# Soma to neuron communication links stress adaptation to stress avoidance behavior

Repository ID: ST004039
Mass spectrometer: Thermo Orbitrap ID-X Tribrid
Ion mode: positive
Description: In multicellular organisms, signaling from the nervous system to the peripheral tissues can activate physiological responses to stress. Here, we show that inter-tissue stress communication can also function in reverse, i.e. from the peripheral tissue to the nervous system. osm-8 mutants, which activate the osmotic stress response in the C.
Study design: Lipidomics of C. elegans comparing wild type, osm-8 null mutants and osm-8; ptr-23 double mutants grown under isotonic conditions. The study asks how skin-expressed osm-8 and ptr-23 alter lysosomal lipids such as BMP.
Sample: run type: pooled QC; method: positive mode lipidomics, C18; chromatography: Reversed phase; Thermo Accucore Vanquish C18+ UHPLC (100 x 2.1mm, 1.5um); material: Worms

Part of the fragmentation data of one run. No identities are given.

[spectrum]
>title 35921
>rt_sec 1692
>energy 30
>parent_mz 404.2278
113.059 4937; 99.044 7598; 97.064 7310; 88.112 10000

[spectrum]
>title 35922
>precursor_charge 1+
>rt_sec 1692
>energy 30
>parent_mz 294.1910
256.438 9048; 202.782 9707; 197.707 9282; 131.421 9673; 75.960 9341
71.345 10000

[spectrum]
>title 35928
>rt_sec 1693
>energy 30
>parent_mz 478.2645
280.662 5176; 99.044 7026; 97.064 10000; 84.338 5308

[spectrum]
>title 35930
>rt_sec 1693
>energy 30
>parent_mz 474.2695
365.966 10000; 168.351 9390; 94.435 7837; 92.599 7368; 88.112 9966
81.618 7417; 73.670 7524; 55.903 7358

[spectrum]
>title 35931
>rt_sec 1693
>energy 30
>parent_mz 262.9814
108.369 1404; 107.085 1881; 104.992 10000; 99.080 1823; 96.796 1705
68.865 1561; 62.261 1565; 61.654 1399

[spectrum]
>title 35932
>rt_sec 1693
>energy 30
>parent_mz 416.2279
237.863 3840; 156.343 3208; 90.657 3545; 90.605 3188; 88.112 10000
74.357 3301; 59.060 3804

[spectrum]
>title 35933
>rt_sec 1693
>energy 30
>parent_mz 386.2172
370.766 3494; 215.220 3120; 151.861 2603; 130.970 2830; 101.108 3406
88.112 10000; 50.015 2705

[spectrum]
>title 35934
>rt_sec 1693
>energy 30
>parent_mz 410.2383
113.060 9800; 99.045 8604; 94.942 8223; 87.091 10000

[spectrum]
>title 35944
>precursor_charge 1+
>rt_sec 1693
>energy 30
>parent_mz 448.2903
230.076 1422; 175.204 1553; 99.044 3333; 88.112 10000

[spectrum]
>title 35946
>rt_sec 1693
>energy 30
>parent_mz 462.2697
208.034 4971; 102.128 5630; 99.044 9697; 97.065 5781; 91.060 4277
88.112 10000

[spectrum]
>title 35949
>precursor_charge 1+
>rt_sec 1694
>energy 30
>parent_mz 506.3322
481.374 2900; 248.043 2905; 207.066 2908; 130.938 2810; 99.044 6460
97.065 3035; 88.112 10000; 60.997 3005

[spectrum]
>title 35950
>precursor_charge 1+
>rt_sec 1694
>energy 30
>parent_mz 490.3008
337.363 4226; 233.812 3723; 196.442 4202; 88.112 10000; 79.517 4290
66.103 3806; 58.409 3750

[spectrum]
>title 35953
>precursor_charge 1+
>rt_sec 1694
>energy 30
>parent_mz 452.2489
322.735 7354; 273.216 7520; 171.858 6602; 113.059 10000; 69.905 6743

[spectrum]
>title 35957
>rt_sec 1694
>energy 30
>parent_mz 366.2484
354.312 10000; 125.635 9785; 70.100 9824

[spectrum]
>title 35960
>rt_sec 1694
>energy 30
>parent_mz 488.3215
372.213 3315; 266.010 2810; 123.080 3323; 110.102 3054; 88.112 10000
70.936 2932

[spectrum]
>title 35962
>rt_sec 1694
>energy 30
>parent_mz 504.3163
200.567 4102; 88.112 10000; 78.010 4480; 74.325 4041; 64.161 3623
63.218 3782

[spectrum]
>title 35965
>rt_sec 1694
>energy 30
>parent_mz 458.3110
432.499 9185; 248.855 7793; 102.127 10000; 102.119 7588; 97.065 7627
89.022 6807; 88.112 9150; 67.045 7192

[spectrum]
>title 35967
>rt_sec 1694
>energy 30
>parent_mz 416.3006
381.399 3389; 245.150 4854; 208.773 3286; 102.128 4558; 88.112 10000
57.967 3999

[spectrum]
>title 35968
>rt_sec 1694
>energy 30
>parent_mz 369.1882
369.190 10000; 361.825 6577; 153.109 5708; 53.020 6196

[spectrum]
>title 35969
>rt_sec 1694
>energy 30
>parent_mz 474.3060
334.314 3291; 298.200 3069; 223.208 3213; 173.025 3523; 93.049 3325
88.112 10000; 59.060 4036

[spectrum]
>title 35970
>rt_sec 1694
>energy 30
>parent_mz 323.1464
323.148 10000; 168.900 5054; 56.972 5420; 54.930 5845

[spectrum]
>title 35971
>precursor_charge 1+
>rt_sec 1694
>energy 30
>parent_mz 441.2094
243.366 8623; 101.383 8467; 59.279 7783; 59.061 10000; 51.058 7505

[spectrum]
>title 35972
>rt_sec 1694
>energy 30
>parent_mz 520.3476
416.454 4910; 405.806 4041; 211.885 3767; 138.180 4021; 88.112 10000

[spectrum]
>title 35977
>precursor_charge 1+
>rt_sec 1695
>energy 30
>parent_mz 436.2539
431.174 5864; 148.064 5229; 147.961 5498; 121.953 4661; 97.065 5791
74.096 10000

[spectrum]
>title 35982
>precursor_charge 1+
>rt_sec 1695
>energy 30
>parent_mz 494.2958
232.790 9941; 190.799 10000; 108.472 9683; 97.065 9727; 95.599 9502
58.706 8823

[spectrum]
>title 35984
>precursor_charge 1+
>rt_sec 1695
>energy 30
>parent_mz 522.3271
437.010 8345; 280.842 6660; 150.078 6538; 137.954 6797; 99.044 9419
88.112 10000; 73.056 7720

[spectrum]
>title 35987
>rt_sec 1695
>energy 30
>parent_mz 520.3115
497.938 5933; 254.282 5786; 132.119 5063; 123.081 10000; 99.044 6641
97.065 6724; 88.112 5840

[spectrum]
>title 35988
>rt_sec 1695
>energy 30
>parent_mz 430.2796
115.228 3721; 88.112 10000

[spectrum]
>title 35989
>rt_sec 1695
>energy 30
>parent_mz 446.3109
425.468 3484; 400.268 3069; 265.838 3535; 88.112 10000; 78.963 3772
64.051 3967; 59.061 5874

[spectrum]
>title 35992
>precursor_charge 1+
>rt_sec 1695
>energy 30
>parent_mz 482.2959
333.605 8872; 197.714 8779; 77.995 10000; 56.006 8491; 54.730 8027
